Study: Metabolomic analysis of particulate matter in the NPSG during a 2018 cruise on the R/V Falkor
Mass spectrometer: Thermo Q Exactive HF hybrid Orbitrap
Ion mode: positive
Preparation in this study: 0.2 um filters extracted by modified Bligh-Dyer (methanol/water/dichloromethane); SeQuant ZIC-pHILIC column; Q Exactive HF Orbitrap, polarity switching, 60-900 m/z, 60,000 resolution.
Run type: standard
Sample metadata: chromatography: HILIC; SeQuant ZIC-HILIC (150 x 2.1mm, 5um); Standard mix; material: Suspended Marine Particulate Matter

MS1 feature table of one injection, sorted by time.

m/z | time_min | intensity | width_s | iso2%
183.113 | 3.14 | 5.1e4 | 13 | -
343.174 | 3.16 | 5.8e4 | 51 | -
154.123 | 3.16 | 5.8e4 | 47 | -
138.066 | 3.16 | 5.1e4 | 15 | -
102.034 | 3.16 | 4.7e4 | 5 | -
244.118 | 3.17 | 4.6e4 | 17 | -
325.164 | 3.19 | 4.8e4 | 13 | -
148.087 | 3.20 | 5.7e4 | 23 | -
265.143 | 3.20 | 4.9e4 | 23 | -
96.045 | 3.20 | 4.9e4 | 11 | -
101.108 | 3.20 | 4.7e4 | 8 | -
85.077 | 3.20 | 4.5e4 | 8 | -
226.144 | 3.20 | 4.4e4 | 5 | -
103.051 | 3.22 | 6.1e4 | 11 | -
163.033 | 3.23 | 6.0e4 | 16 | -
147.984 | 3.25 | 8.0e4 | 78 | -
325.201 | 3.25 | 7.3e4 | 351 | -
142.123 | 3.25 | 5.0e4 | 15 | -
124.037 | 3.25 | 4.0e4 | 8 | -
214.144 | 3.26 | 7.1e4 | 64 | -
142.054 | 3.26 | 5.9e4 | 37 | -
126.103 | 3.26 | 5.0e4 | 13 | -
183.161 | 3.26 | 4.5e4 | 8 | -
338.181 | 3.26 | 4.2e4 | 11 | -
137.107 | 3.26 | 3.9e4 | 9 | -
283.115 | 3.28 | 5.5e4 | 10 | -
220.154 | 3.28 | 4.7e4 | 16 | -
235.133 | 3.28 | 4.7e4 | 7 | -
114.055 | 3.28 | 4.4e4 | 13 | -
207.102 | 3.30 | 8.8e4 | 293 | -
73.532 | 3.30 | 7.9e4 | 47 | -
150.113 | 3.30 | 5.6e4 | 7 | -
135.067 | 3.30 | 5.3e4 | 30 | -
281.138 | 3.30 | 4.9e4 | 13 | -
268.154 | 3.30 | 4.6e4 | 12 | -
110.105 | 3.30 | 4.2e4 | 9 | -
317.159 | 3.31 | 5.4e4 | 21 | -
279.159 | 3.33 | 7.1e4 | 34 | -
438.270 | 3.33 | 7.0e4 | 73 | -
161.132 | 3.33 | 5.9e4 | 53 | -
105.074 | 3.33 | 5.3e4 | 14 | -
236.149 | 3.33 | 5.1e4 | 6 | -
448.254 | 3.33 | 4.8e4 | 13 | -
422.238 | 3.36 | 7.4e4 | 80 | -
281.175 | 3.36 | 5.8e4 | 34 | -
221.153 | 3.36 | 5.4e4 | 16 | -
332.207 | 3.37 | 9.4e4 | 289 | -
273.170 | 3.37 | 6.7e4 | 64 | -
83.086 | 3.37 | 5.6e4 | 56 | -
100.040 | 3.37 | 5.2e4 | 12 | -
199.042 | 3.37 | 4.8e4 | 23 | -
157.122 | 3.37 | 4.8e4 | 17 | -
340.348 | 3.39 | 6.6e4 | 93 | -
90.055 | 3.42 | 6.1e4 | 34 | -
140.107 | 3.42 | 4.1e4 | 12 | -
173.117 | 3.43 | 7.8e4 | 264 | -
157.170 | 3.43 | 7.0e4 | 231 | -
122.105 | 3.43 | 6.1e4 | 12 | -
105.066 | 3.43 | 5.5e4 | 7 | -
344.207 | 3.43 | 4.3e4 | 6 | -
183.138 | 3.45 | 9.6e4 | 387 | -
269.175 | 3.45 | 9.5e4 | 407 | -
184.105 | 3.45 | 6.7e4 | 71 | -
139.050 | 3.45 | 6.3e4 | 18 | -
141.054 | 3.45 | 5.5e4 | 14 | -
96.089 | 3.46 | 6.4e4 | 24 | -
450.270 | 3.46 | 5.9e4 | 34 | -
329.196 | 3.46 | 5.6e4 | 18 | -
192.102 | 3.46 | 5.5e4 | 28 | -
101.026 | 3.46 | 4.7e4 | 16 | -
258.170 | 3.46 | 4.6e4 | 4 | -
117.103 | 3.46 | 4.3e4 | 10 | -
340.197 | 3.48 | 6.7e4 | 79 | -
137.071 | 3.48 | 4.8e4 | 6 | -
224.128 | 3.49 | 6.9e4 | 118 | -
404.228 | 3.49 | 5.3e4 | 13 | -
143.067 | 3.49 | 5.3e4 | 11 | -
195.088 | 3.49 | 5.1e4 | 20 | -
221.117 | 3.51 | 7.8e4 | 287 | -
135.067 | 3.51 | 6.5e4 | 45 | -
308.207 | 3.51 | 6.5e4 | 80 | -
301.127 | 3.51 | 4.4e4 | 14 | -
164.107 | 3.52 | 6.2e4 | 8 | -
406.244 | 3.54 | 8.7e4 | 181 | -
244.118 | 3.55 | 4.7e4 | 4 | -
275.149 | 3.57 | 8.4e4 | 406 | -
279.159 | 3.57 | 6.2e4 | 7 | -
341.158 | 3.57 | 6.0e4 | 19 | -
137.133 | 3.57 | 5.7e4 | 55 | -
159.117 | 3.57 | 5.6e4 | 99 | -
140.079 | 3.57 | 5.3e4 | 14 | -
101.079 | 3.57 | 5.3e4 | 18 | -
264.180 | 3.58 | 8.0e4 | 233 | -
227.091 | 3.58 | 7.4e4 | 19 | -
172.060 | 3.58 | 6.7e4 | 19 | -
272.185 | 3.58 | 6.3e4 | 7 | -
102.034 | 3.58 | 6.2e4 | 6 | -
138.099 | 3.58 | 4.9e4 | 17 | -
420.223 | 3.58 | 4.6e4 | 9 | -
154.123 | 3.60 | 7.5e4 | 133 | -
93.041 | 3.62 | 8.4e4 | 409 | -
232.338 | 3.62 | 8.3e4 | 13 | -
218.102 | 3.62 | 6.8e4 | 24 | -
330.191 | 3.62 | 5.7e4 | 17 | -
410.239 | 3.63 | 8.7e4 | 281 | -
318.155 | 3.63 | 7.7e4 | 97 | -
316.175 | 3.63 | 7.7e4 | 268 | -
142.123 | 3.63 | 5.4e4 | 5 | -
223.169 | 3.63 | 5.3e4 | 7 | -
357.191 | 3.65 | 7.3e4 | 252 | -
124.037 | 3.65 | 4.4e4 | 6 | -
212.074 | 3.66 | 8.1e4 | 23 | -
343.174 | 3.66 | 5.7e4 | 13 | -
374.217 | 3.68 | 8.6e4 | 320 | -
216.123 | 3.68 | 7.7e4 | 103 | -
251.164 | 3.68 | 7.5e4 | 379 | -
219.989 | 3.68 | 7.5e4 | 36 | -
232.344 | 3.68 | 6.7e4 | 7 | -
316.212 | 3.68 | 6.3e4 | 23 | -
243.159 | 3.68 | 5.8e4 | 51 | -
110.068 | 3.68 | 5.5e4 | 9 | -
117.103 | 3.68 | 5.4e4 | 4 | -
331.175 | 3.69 | 7.6e4 | 119 | -
193.142 | 3.69 | 6.6e4 | 122 | -
390.249 | 3.69 | 6.5e4 | 22 | -
123.007 | 3.69 | 5.8e4 | 38 | -
141.054 | 3.69 | 5.7e4 | 9 | -
341.196 | 3.71 | 9.7e4 | 245 | -
242.139 | 3.71 | 8.7e4 | 29 | -
408.223 | 3.72 | 9.7e4 | 356 | -
420.259 | 3.72 | 9.5e4 | 211 | -
310.186 | 3.72 | 9.2e4 | 66 | -
396.223 | 3.72 | 7.7e4 | 126 | -
378.249 | 3.72 | 7.4e4 | 33 | -
107.050 | 3.72 | 6.4e4 | 67 | -
167.154 | 3.72 | 6.3e4 | 96 | -
434.274 | 3.72 | 5.9e4 | 9 | -
183.113 | 3.72 | 5.9e4 | 6 | -
228.232 | 3.72 | 5.3e4 | 13 | -
239.021 | 3.72 | 5.3e4 | 10 | -
202.144 | 3.72 | 4.5e4 | 7 | -
346.186 | 3.74 | 8.0e4 | 52 | -
237.112 | 3.74 | 7.6e4 | 51 | -
272.149 | 3.74 | 7.5e4 | 249 | -
244.191 | 3.74 | 7.3e4 | 127 | -
167.093 | 3.74 | 7.2e4 | 98 | -
290.269 | 3.74 | 7.1e4 | 84 | -
273.170 | 3.74 | 7.1e4 | 64 | -
424.254 | 3.74 | 6.7e4 | 101 | -
334.022 | 3.74 | 6.6e4 | 22 | -
448.254 | 3.74 | 5.6e4 | 19 | -
422.275 | 3.74 | 5.4e4 | 6 | -
99.092 | 3.74 | 4.8e4 | 40 | -
354.212 | 3.74 | 4.8e4 | 13 | -
254.137 | 3.74 | 4.3e4 | 6 | -
226.937 | 3.75 | 9.4e4 | 20 | -
297.170 | 3.75 | 9.1e4 | 277 | -
103.087 | 3.75 | 7.6e4 | 21 | -
126.103 | 3.75 | 7.4e4 | 22 | -
295.190 | 3.75 | 7.2e4 | 103 | -
226.144 | 3.75 | 7.1e4 | 30 | -
148.087 | 3.75 | 5.5e4 | 10 | -
140.107 | 3.75 | 4.7e4 | 10 | -
137.071 | 3.75 | 4.7e4 | 10 | -
103.051 | 3.77 | 9.5e4 | 34 | -
243.207 | 3.77 | 8.5e4 | 114 | -
207.138 | 3.77 | 8.4e4 | 300 | -
178.123 | 3.77 | 7.9e4 | 405 | -
315.301 | 3.77 | 6.5e4 | 51 | -
226.107 | 3.77 | 6.5e4 | 58 | -
142.123 | 3.77 | 5.9e4 | 61 | -
341.158 | 3.77 | 5.3e4 | 14 | -
188.092 | 3.77 | 5.2e4 | 8 | -
105.074 | 3.77 | 5.2e4 | 24 | -
203.092 | 3.78 | 6.9e4 | 112 | -
224.128 | 3.78 | 6.4e4 | 28 | -
286.165 | 3.78 | 6.0e4 | 45 | -
83.086 | 3.78 | 5.9e4 | 15 | -
227.296 | 3.78 | 5.8e4 | 15 | -
289.164 | 3.78 | 5.7e4 | 75 | -
214.107 | 3.78 | 4.9e4 | 10 | -
222.170 | 3.80 | 8.2e4 | 46 | -
106.066 | 3.80 | 6.3e4 | 33 | -
317.159 | 3.80 | 5.9e4 | 35 | -
126.091 | 3.80 | 5.9e4 | 28 | -
311.148 | 3.80 | 5.3e4 | 6 | -
300.181 | 3.80 | 5.0e4 | 8 | -
436.254 | 3.81 | 9.5e4 | 277 | -
394.244 | 3.81 | 9.3e4 | 255 | -
315.180 | 3.81 | 8.8e4 | 410 | -
184.105 | 3.81 | 5.9e4 | 6 | -
124.037 | 3.81 | 5.3e4 | 8 | -
237.987 | 3.83 | 7.3e4 | 46 | -
332.170 | 3.83 | 7.2e4 | 230 | -
187.144 | 3.83 | 6.7e4 | 23 | -
352.233 | 3.83 | 6.3e4 | 29 | -
243.159 | 3.83 | 6.2e4 | 16 | -
153.102 | 3.83 | 5.9e4 | 37 | -
381.230 | 3.83 | 5.0e4 | 13 | -
271.190 | 3.83 | 4.7e4 | 10 | -
338.217 | 3.84 | 8.9e4 | 171 | -
196.133 | 3.84 | 7.6e4 | 262 | -
329.196 | 3.84 | 7.0e4 | 19 | -
142.054 | 3.84 | 5.9e4 | 23 | -
199.041 | 3.84 | 5.7e4 | 7 | -
137.133 | 3.86 | 6.4e4 | 13 | -
434.238 | 3.86 | 6.3e4 | 47 | -
232.338 | 3.87 | 7.7e4 | 7 | -
136.087 | 3.87 | 7.6e4 | 17 | -
213.160 | 3.87 | 6.1e4 | 103 | -
218.102 | 3.89 | 5.2e4 | 11 | -
100.040 | 3.89 | 4.5e4 | 7 | -
147.984 | 3.90 | 6.2e4 | 9 | -
137.071 | 3.90 | 5.5e4 | 6 | -
184.097 | 3.90 | 5.4e4 | 8 | -
269.011 | 3.90 | 5.1e4 | 10 | -
96.056 | 3.90 | 4.2e4 | 7 | -
313.996 | 3.92 | 7.2e4 | 102 | -
71.050 | 3.92 | 6.2e4 | 17 | -
259.118 | 3.92 | 5.8e4 | 18 | -
343.174 | 3.92 | 5.7e4 | 14 | -
119.090 | 3.92 | 5.3e4 | 6 | -
141.054 | 3.94 | 7.7e4 | 16 | -
399.395 | 3.94 | 4.3e4 | 7 | -
311.185 | 3.95 | 9.2e4 | 307 | -
277.199 | 3.95 | 8.7e4 | 426 | -
222.149 | 3.95 | 7.9e4 | 84 | -
116.119 | 3.95 | 7.2e4 | 14 | -
164.107 | 3.95 | 6.3e4 | 25 | -
105.045 | 3.95 | 5.8e4 | 27 | -
197.081 | 3.95 | 5.7e4 | 10 | -
125.090 | 3.95 | 5.5e4 | 8 | -
83.086 | 3.95 | 5.1e4 | 6 | -
422.238 | 3.97 | 6.8e4 | 44 | -
228.232 | 3.97 | 4.9e4 | 14 | -
151.098 | 3.98 | 7.2e4 | 51 | -
337.205 | 3.98 | 6.7e4 | 91 | -
163.033 | 3.98 | 6.2e4 | 35 | -
167.118 | 4.00 | 5.5e4 | 7 | -
150.103 | 4.00 | 5.1e4 | 14 | -
240.123 | 4.00 | 4.0e4 | 6 | -
102.022 | 4.01 | 5.7e4 | 6 | -
279.159 | 4.03 | 8.0e4 | 140 | -
138.055 | 4.03 | 7.6e4 | 15 | -
198.149 | 4.03 | 7.1e4 | 113 | -
101.079 | 4.03 | 6.5e4 | 31 | -
265.144 | 4.03 | 5.3e4 | 10 | -
272.186 | 4.03 | 5.1e4 | 6 | -
128.107 | 4.03 | 4.9e4 | 5 | -
354.212 | 4.03 | 4.8e4 | 19 | -
228.159 | 4.03 | 4.7e4 | 24 | -
137.107 | 4.03 | 4.7e4 | 8 | -
124.112 | 4.03 | 4.5e4 | 17 | -
300.181 | 4.03 | 4.5e4 | 5 | -
240.142 | 4.04 | 9.3e4 | 280 | -
239.164 | 4.04 | 9.1e4 | 284 | -
450.270 | 4.04 | 7.8e4 | 107 | -
268.154 | 4.04 | 7.5e4 | 6 | -
376.197 | 4.04 | 7.0e4 | 231 | -
108.081 | 4.04 | 6.2e4 | 40 | -
193.086 | 4.04 | 6.0e4 | 7 | -
205.122 | 4.04 | 5.8e4 | 16 | -
96.089 | 4.04 | 5.6e4 | 114 | -
195.088 | 4.04 | 5.4e4 | 6 | -
212.074 | 4.04 | 5.1e4 | 7 | -
105.954 | 4.04 | 5.1e4 | 27 | -
319.194 | 4.06 | 4.7e4 | 7 | -
160.062 | 4.07 | 8.7e4 | 17 | -
150.027 | 4.07 | 6.5e4 | 7 | -
390.248 | 4.07 | 6.3e4 | 23 | -
299.186 | 4.07 | 6.0e4 | 11 | -
126.092 | 4.07 | 5.9e4 | 7 | -
418.243 | 4.09 | 7.4e4 | 275 | -
124.037 | 4.09 | 5.9e4 | 9 | -
165.102 | 4.09 | 5.3e4 | 15 | -
448.098 | 4.09 | 5.3e4 | 10 | -
281.175 | 4.09 | 5.1e4 | 14 | -
135.944 | 4.10 | 6.2e4 | 13 | -
227.293 | 4.10 | 6.1e4 | 16 | -
193.134 | 4.10 | 5.6e4 | 27 | -
106.066 | 4.10 | 5.5e4 | 7 | -
157.170 | 4.12 | 6.6e4 | 60 | -
329.196 | 4.12 | 5.6e4 | 22 | -
193.142 | 4.12 | 5.4e4 | 15 | -
286.165 | 4.12 | 5.4e4 | 11 | -
324.077 | 4.12 | 5.3e4 | 10 | -
315.300 | 4.12 | 5.2e4 | 13 | -
390.212 | 4.13 | 8.9e4 | 283 | -
408.259 | 4.13 | 7.0e4 | 34 | -
94.040 | 4.13 | 6.9e4 | 9 | -
473.396 | 4.13 | 6.9e4 | 12 | -
392.288 | 4.13 | 6.9e4 | 142 | -
103.087 | 4.13 | 6.8e4 | 27 | -
267.122 | 4.13 | 6.3e4 | 39 | -
378.249 | 4.13 | 6.0e4 | 25 | -
359.032 | 4.13 | 5.1e4 | 6 | -
165.127 | 4.15 | 8.8e4 | 393 | -
109.051 | 4.15 | 8.7e4 | 17 | -
313.000 | 4.15 | 6.8e4 | 57 | -
239.010 | 4.15 | 5.9e4 | 9 | -
214.108 | 4.15 | 5.9e4 | 13 | -
344.207 | 4.15 | 5.7e4 | 9 | -
178.963 | 4.15 | 5.0e4 | 4 | -
259.154 | 4.16 | 4.0e4 | 11 | -
404.228 | 4.18 | 5.2e4 | 28 | -
316.212 | 4.18 | 4.9e4 | 12 | -
101.108 | 4.20 | 8.8e4 | 143 | -
343.211 | 4.21 | 4.4e4 | 9 | -
105.066 | 4.23 | 4.2e4 | 6 | -
126.103 | 4.24 | 5.5e4 | 24 | -
222.170 | 4.24 | 4.7e4 | 16 | -
266.160 | 4.26 | 9.3e4 | 175 | -
304.212 | 4.26 | 5.4e4 | 10 | -
123.007 | 4.26 | 5.2e4 | 24 | -
219.989 | 4.26 | 5.2e4 | 29 | -
218.102 | 4.26 | 4.3e4 | 6 | -
138.068 | 4.27 | 8.9e4 | 8 | -
150.027 | 4.27 | 5.5e4 | 6 | -
142.054 | 4.30 | 5.1e4 | 13 | -
83.086 | 4.32 | 6.2e4 | 46 | -
335.189 | 4.32 | 6.2e4 | 22 | -
346.186 | 4.32 | 5.6e4 | 69 | -
466.265 | 4.32 | 4.6e4 | 6 | -
96.045 | 4.32 | 4.5e4 | 7 | -
214.144 | 4.33 | 6.6e4 | 87 | -
126.078 | 4.33 | 5.0e4 | 17 | -
90.055 | 4.33 | 4.9e4 | 17 | -
102.034 | 4.35 | 7.0e4 | 50 | -
188.092 | 4.35 | 4.3e4 | 12 | -
219.137 | 4.37 | 5.6e4 | 9 | -
189.113 | 4.38 | 4.8e4 | 6 | -
236.088 | 4.40 | 7.2e4 | 7 | -
308.207 | 4.40 | 5.7e4 | 13 | -
162.984 | 4.40 | 4.4e4 | 10 | -
137.107 | 4.41 | 4.8e4 | 7 | -
352.233 | 4.41 | 4.8e4 | 20 | -
281.267 | 4.41 | 4.1e4 | 6 | -
271.190 | 4.43 | 5.0e4 | 16 | -
126.092 | 4.43 | 4.8e4 | 9 | -
141.054 | 4.44 | 5.7e4 | 46 | -
237.112 | 4.44 | 4.9e4 | 4 | -
151.123 | 4.46 | 9.1e4 | 412 | -
149.133 | 4.46 | 9.0e4 | 240 | -
159.117 | 4.46 | 8.5e4 | 40 | -
153.077 | 4.46 | 7.9e4 | 305 | -
315.301 | 4.46 | 7.8e4 | 16 | -
283.116 | 4.46 | 7.8e4 | 31 | -
176.030 | 4.46 | 7.7e4 | 6 | -
290.269 | 4.46 | 7.7e4 | 141 | -
126.103 | 4.46 | 7.6e4 | 64 | -
295.190 | 4.46 | 7.5e4 | 133 | -
147.080 | 4.46 | 7.2e4 | 150 | -
161.132 | 4.46 | 7.2e4 | 80 | -
137.133 | 4.46 | 6.8e4 | 5 | -
225.123 | 4.46 | 6.7e4 | 34 | -
136.087 | 4.46 | 6.7e4 | 116 | -
343.174 | 4.46 | 6.4e4 | 31 | -
216.123 | 4.46 | 6.4e4 | 42 | -
85.077 | 4.46 | 6.3e4 | 7 | -
138.099 | 4.46 | 6.3e4 | 16 | -
299.185 | 4.46 | 6.2e4 | 22 | -
235.133 | 4.46 | 6.1e4 | 28 | -
148.087 | 4.46 | 6.1e4 | 91 | -
116.119 | 4.46 | 5.9e4 | 18 | -
265.144 | 4.46 | 5.8e4 | 22 | -
316.212 | 4.46 | 5.8e4 | 16 | -
150.103 | 4.46 | 5.7e4 | 27 | -
183.113 | 4.46 | 5.7e4 | 41 | -
205.122 | 4.46 | 5.6e4 | 6 | -
341.158 | 4.46 | 5.4e4 | 14 | -
432.259 | 4.46 | 5.0e4 | 9 | -
381.230 | 4.46 | 4.9e4 | 5 | -
286.165 | 4.50 | 4.7e4 | 9 | -
197.009 | 4.50 | 4.4e4 | 16 | -
125.090 | 4.50 | 4.1e4 | 4 | -
234.077 | 4.52 | 7.0e4 | 137 | -
228.160 | 4.52 | 5.2e4 | 14 | -
244.118 | 4.52 | 5.0e4 | 26 | -
313.000 | 4.52 | 4.9e4 | 11 | -
198.113 | 4.52 | 3.6e4 | 6 | -
259.154 | 4.53 | 4.9e4 | 12 | -
110.105 | 4.53 | 4.6e4 | 18 | -
71.050 | 4.53 | 4.4e4 | 12 | -
294.191 | 4.55 | 6.7e4 | 110 | -
340.196 | 4.55 | 6.1e4 | 31 | -
221.154 | 4.55 | 5.2e4 | 14 | -
269.011 | 4.55 | 4.2e4 | 13 | -
187.144 | 4.56 | 6.6e4 | 45 | -
189.113 | 4.61 | 5.8e4 | 22 | -
176.092 | 4.61 | 5.7e4 | 16 | -
137.133 | 4.62 | 5.0e4 | 13 | -
286.165 | 4.64 | 4.5e4 | 5 | -
309.170 | 4.65 | 5.0e4 | 18 | -
205.122 | 4.67 | 6.0e4 | 9 | -
124.038 | 4.67 | 5.3e4 | 35 | -
259.154 | 4.67 | 5.2e4 | 6 | -
402.248 | 4.67 | 4.3e4 | 6 | -
329.196 | 4.69 | 5.4e4 | 14 | -
226.144 | 4.69 | 4.8e4 | 13 | -
227.091 | 4.70 | 5.8e4 | 37 | -
